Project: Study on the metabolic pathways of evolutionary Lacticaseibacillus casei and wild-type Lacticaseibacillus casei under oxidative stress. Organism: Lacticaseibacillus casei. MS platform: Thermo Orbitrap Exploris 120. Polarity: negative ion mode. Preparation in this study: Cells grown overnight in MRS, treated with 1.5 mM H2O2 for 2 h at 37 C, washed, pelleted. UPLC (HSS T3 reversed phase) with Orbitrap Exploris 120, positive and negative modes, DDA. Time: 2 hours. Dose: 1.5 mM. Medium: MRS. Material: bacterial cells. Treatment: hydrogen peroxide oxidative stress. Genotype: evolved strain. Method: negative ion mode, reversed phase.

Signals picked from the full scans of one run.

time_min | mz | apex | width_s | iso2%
1.04 | 290.945 | 6.2e5 | 2 | -
1.04 | 190.928 | 5.9e5 | 3 | -
1.04 | 157.012 | 5.4e5 | 3 | -
1.04 | 188.949 | 5.3e5 | 3 | -
1.04 | 483.294 | 5.2e5 | 3 | -
1.04 | 187.002 | 4.3e5 | 4 | -
1.04 | 321.049 | 2.8e6 | 5 | -
1.04 | 258.146 | 2.5e6 | 2 | -
1.04 | 489.195 | 2.2e6 | 2 | -
1.04 | 538.083 | 1.4e6 | 2 | -
1.04 | 260.125 | 1.3e6 | 2 | -
1.04 | 499.216 | 8.0e5 | 4 | -
1.04 | 524.248 | 6.9e5 | 2 | -
1.04 | 252.088 | 5.8e5 | 5 | -
1.04 | 201.038 | 4.0e5 | 3 | -
1.04 | 151.007 | 3.9e5 | 2 | -
1.04 | 513.076 | 3.8e5 | 2 | -
1.05 | 470.189 | 2.6e6 | 2 | -
1.05 | 286.105 | 1.3e6 | 3 | -
1.05 | 343.162 | 1.2e6 | 2 | -
1.05 | 105.019 | 1.1e6 | 6 | -
1.05 | 403.183 | 9.5e5 | 2 | -
1.05 | 287.136 | 8.2e5 | 2 | -
1.05 | 469.120 | 7.6e5 | 2 | -
1.05 | 258.182 | 5.8e5 | 2 | -
1.05 | 181.062 | 4.7e5 | 2 | -
1.05 | 385.137 | 1.2e6 | 3 | -
1.05 | 661.244 | 1.0e6 | 3 | -
1.05 | 799.323 | 8.2e5 | 3 | -
1.06 | 244.130 | 3.3e6 | 2 | -
1.06 | 360.071 | 1.7e6 | 2 | -
1.06 | 517.190 | 1.2e6 | 2 | -
1.06 | 460.205 | 5.3e5 | 2 | -
1.06 | 873.323 | 5.0e5 | 2 | -
1.06 | 231.099 | 2.9e6 | 2 | -
1.06 | 302.136 | 2.8e6 | 2 | -
1.06 | 205.035 | 1.7e6 | 3 | -
1.07 | 400.147 | 1.9e6 | 2 | -
1.07 | 681.178 | 1.2e6 | 2 | -
1.07 | 469.278 | 9.1e5 | 3 | -
1.07 | 316.115 | 6.7e5 | 2 | -
1.07 | 196.062 | 5.9e5 | 2 | -
1.07 | 556.735 | 5.7e5 | 2 | -
1.07 | 788.308 | 3.9e5 | 2 | -
1.07 | 360.130 | 3.2e6 | 2 | -
1.07 | 203.104 | 2.6e6 | 2 | -
1.07 | 256.094 | 2.5e6 | 2 | -
1.07 | 230.115 | 2.0e6 | 3 | -
1.07 | 185.057 | 1.7e6 | 3 | -
1.07 | 425.005 | 1.7e6 | 2 | 11
1.07 | 596.134 | 1.6e6 | 1 | -
1.07 | 291.066 | 1.5e6 | 3 | -
1.07 | 399.096 | 1.4e6 | 2 | -
1.07 | 515.211 | 1.3e6 | 3 | -
1.07 | 361.142 | 1.3e6 | 1 | -
1.07 | 217.083 | 1.2e6 | 2 | -
1.07 | 187.073 | 1.2e6 | 2 | -
1.07 | 248.054 | 1.2e6 | 3 | -
1.07 | 461.065 | 1.2e6 | 2 | -
1.07 | 371.121 | 1.0e6 | 3 | -
1.07 | 301.152 | 1.0e6 | 3 | -
1.07 | 373.173 | 9.3e5 | 3 | -
1.07 | 457.661 | 9.2e5 | 1 | -
1.07 | 552.290 | 9.0e5 | 2 | -
1.07 | 445.206 | 7.3e5 | 2 | -
1.07 | 163.040 | 7.1e5 | 2 | -
1.07 | 628.070 | 6.9e5 | 2 | -
1.07 | 217.047 | 6.3e5 | 2 | -
1.07 | 422.157 | 6.2e5 | 1 | -
1.07 | 401.131 | 5.7e5 | 4 | -
1.07 | 317.147 | 5.5e5 | 1 | -
1.07 | 365.157 | 4.4e5 | 1 | -
1.07 | 526.147 | 4.3e5 | 2 | -
1.07 | 379.136 | 4.3e5 | 2 | -
1.07 | 499.179 | 4.0e5 | 2 | -
1.07 | 451.037 | 3.9e5 | 1 | -
1.07 | 242.115 | 3.8e5 | 4 | -
1.08 | 332.146 | 2.0e6 | 2 | -
1.08 | 325.997 | 1.1e6 | 3 | -
1.08 | 479.674 | 9.9e5 | 2 | -
1.08 | 344.110 | 9.9e5 | 2 | -
1.08 | 604.222 | 7.0e5 | 2 | -
1.08 | 960.355 | 6.3e5 | 2 | -
1.08 | 427.195 | 6.1e5 | 3 | -
1.08 | 331.162 | 5.5e5 | 3 | -
1.08 | 670.202 | 4.9e5 | 2 | -
1.08 | 327.050 | 4.7e5 | 2 | -
1.08 | 474.184 | 4.4e5 | 4 | -
1.08 | 312.095 | 1.6e6 | 1 | -
1.08 | 704.238 | 1.5e6 | 2 | -
1.08 | 359.157 | 1.3e6 | 2 | -
1.08 | 250.058 | 9.7e5 | 2 | -
1.08 | 916.330 | 6.2e5 | 4 | -
1.08 | 667.092 | 5.9e5 | 3 | -
1.08 | 370.137 | 5.2e5 | 2 | -
1.08 | 320.173 | 4.3e5 | 1 | -
1.08 | 513.232 | 3.9e5 | 2 | -
1.09 | 304.152 | 1.8e6 | 2 | -
1.09 | 556.237 | 9.2e5 | 5 | -
1.09 | 809.236 | 3.8e5 | 2 | -
1.09 | 376.066 | 2.6e6 | 2 | -
1.09 | 355.044 | 1.1e6 | 2 | -
1.09 | 487.216 | 7.5e5 | 2 | -
1.09 | 376.136 | 7.1e5 | 3 | -
1.09 | 239.068 | 4.8e5 | 2 | -
1.09 | 302.100 | 4.0e5 | 3 | -
1.09 | 675.260 | 3.9e5 | 2 | -
1.09 | 254.078 | 3.9e5 | 3 | -
1.10 | 316.152 | 1.8e6 | 2 | -
1.10 | 540.242 | 1.3e6 | 3 | -
1.10 | 318.167 | 6.5e5 | 2 | -
1.10 | 414.163 | 6.0e5 | 3 | -
1.10 | 538.180 | 4.9e5 | 2 | -
1.10 | 325.152 | 4.8e5 | 3 | -
1.10 | 343.210 | 4.1e5 | 3 | -
1.10 | 113.024 | 2.4e6 | 3 | -
1.10 | 644.253 | 1.2e6 | 2 | -
1.10 | 426.247 | 1.1e6 | 2 | -
1.10 | 554.078 | 1.0e6 | 2 | -
1.10 | 620.137 | 5.7e5 | 1 | -
1.10 | 442.158 | 4.9e5 | 3 | -
1.10 | 146.939 | 4.6e5 | 3 | -
1.10 | 483.086 | 4.2e5 | 2 | -
1.11 | 187.109 | 3.1e6 | 2 | -
1.11 | 655.199 | 5.3e5 | 2 | -
1.11 | 379.172 | 5.2e5 | 4 | -
1.11 | 453.076 | 4.0e5 | 2 | -
1.11 | 321.049 | 1.9e6 | 3 | -
1.11 | 385.136 | 1.8e6 | 2 | -
1.11 | 328.117 | 1.7e6 | 2 | 33
1.11 | 258.182 | 1.7e6 | 1 | -
1.11 | 350.076 | 1.5e6 | 2 | -
1.11 | 346.162 | 1.1e6 | 2 | -
1.11 | 472.204 | 8.3e5 | 2 | -
1.11 | 355.162 | 8.3e5 | 2 | -
1.11 | 357.141 | 8.2e5 | 2 | -
1.11 | 386.168 | 7.6e5 | 2 | -
1.11 | 374.156 | 7.2e5 | 2 | -
1.11 | 421.183 | 5.9e5 | 1 | -
1.11 | 744.299 | 4.9e5 | 4 | -
1.11 | 429.126 | 4.4e5 | 5 | -
1.11 | 604.141 | 4.1e5 | 2 | -
1.11 | 393.152 | 4.0e5 | 2 | -
1.11 | 370.125 | 4.0e5 | 1 | -
1.11 | 309.110 | 2.5e6 | 2 | -
1.11 | 412.113 | 2.3e6 | 2 | -
1.11 | 426.163 | 1.8e6 | 2 | -
1.11 | 288.157 | 1.7e6 | 2 | -
1.11 | 400.184 | 1.7e6 | 3 | -
1.11 | 420.235 | 1.7e6 | 2 | -
1.11 | 329.093 | 1.6e6 | 2 | -
1.11 | 585.288 | 1.3e6 | 1 | -
1.11 | 343.162 | 1.3e6 | 3 | -
1.11 | 629.254 | 1.0e6 | 4 | -
1.11 | 238.072 | 9.4e5 | 2 | -
1.11 | 115.004 | 8.6e5 | 3 | -
1.11 | 421.147 | 8.6e5 | 2 | -
1.11 | 261.109 | 8.2e5 | 2 | -
1.11 | 339.060 | 6.3e5 | 2 | -
1.11 | 416.179 | 5.9e5 | 3 | -
1.11 | 534.231 | 5.5e5 | 1 | -
1.11 | 244.119 | 4.5e5 | 1 | -
1.11 | 466.241 | 4.4e5 | 1 | -
1.11 | 483.173 | 3.8e5 | 1 | -
1.12 | 274.141 | 2.9e6 | 2 | -
1.12 | 318.061 | 2.2e6 | 2 | 29
1.12 | 276.018 | 1.8e6 | 2 | -
1.12 | 524.175 | 1.7e6 | 1 | -
1.12 | 412.184 | 1.6e6 | 2 | -
1.12 | 380.051 | 1.2e6 | 2 | -
1.12 | 411.127 | 1.2e6 | 2 | -
1.12 | 372.117 | 1.1e6 | 2 | -
1.12 | 375.026 | 1.1e6 | 3 | -
1.12 | 353.156 | 1.0e6 | 2 | -
1.12 | 380.062 | 9.3e5 | 1 | -
1.12 | 597.264 | 8.1e5 | 5 | -
1.12 | 513.195 | 8.1e5 | 3 | -
1.12 | 701.275 | 7.4e5 | 3 | -
1.12 | 328.090 | 5.7e5 | 1 | -
1.12 | 645.142 | 4.7e5 | 2 | -
1.12 | 622.276 | 4.0e5 | 2 | -
1.12 | 175.025 | 2.2e6 | 2 | -
1.12 | 370.173 | 2.2e6 | 4 | -
1.12 | 559.237 | 1.4e6 | 3 | -
1.12 | 509.164 | 1.4e6 | 1 | -
1.12 | 456.185 | 1.2e6 | 2 | -
1.12 | 611.182 | 6.8e5 | 1 | -
1.12 | 361.089 | 4.7e5 | 3 | -
1.12 | 415.183 | 4.6e5 | 2 | -
1.12 | 116.072 | 4.5e5 | 3 | -
1.12 | 430.122 | 4.5e5 | 1 | -
1.12 | 129.103 | 4.0e5 | 2 | -
1.13 | 550.165 | 3.1e6 | 2 | -
1.13 | 99.009 | 2.9e6 | 3 | -
1.13 | 560.220 | 2.0e6 | 3 | -
1.13 | 639.322 | 1.4e6 | 2 | -
1.13 | 586.142 | 1.4e6 | 2 | 35
1.13 | 357.105 | 1.2e6 | 3 | -
1.13 | 648.136 | 9.5e5 | 2 | -
1.13 | 630.132 | 8.2e5 | 2 | -
